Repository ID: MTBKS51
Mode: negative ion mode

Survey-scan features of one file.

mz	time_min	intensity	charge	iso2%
325.182	13.92	2.9e1	-	-
176.826	13.92	1.4e1	-	-
405.263	13.93	4.2e1	-	-
135.894	13.93	7.3e0	-	-
138.872	13.94	2.1e1	-	-
486.292	13.94	1.8e1	-	-
138.869	13.94	2.0e1	-	-
200.858	13.95	1.3e1	-	-
140.862	13.95	9.1e0	-	-
180.858	13.97	2.0e1	-	-
118.899	13.97	1.1e1	-	-
137.006	13.98	2.3e1	-	-
467.295	13.99	1.2e1	-	-
140.867	14.01	1.0e1	-	-
125.929	14.01	9.1e0	-	-
263.164	14.02	3.3e1	-	-
208.823	14.03	1.4e1	-	-
264.157	14.03	9.4e0	-	-
114.933	14.04	1.2e1	-	-
161.863	14.04	1.2e1	-	-
713.179	14.04	1.1e1	-	-
174.828	14.05	4.6e1	-	-
162.841	14.05	1.8e1	-	-
195.809	14.05	2.2e1	-	-
451.329	14.05	1.4e1	-	-
112.986	14.06	1.6e1	-	-
182.863	14.06	1.5e1	-	-
125.924	14.06	1.0e1	-	-
113.924	14.06	6.1e0	-	-
314.731	14.09	1.8e1	-	-
118.899	14.09	1.2e1	-	-
183.011	14.09	1.1e1	-	-
197.803	14.11	2.2e1	-	-
195.812	14.12	2.1e1	-	-
117.923	14.13	2.6e1	-	-
486.270	14.13	1.8e1	-	-
174.832	14.14	4.8e1	-	-
138.873	14.14	2.9e1	-	-
325.177	14.14	2.8e1	-	-
173.828	14.14	8.1e0	-	-
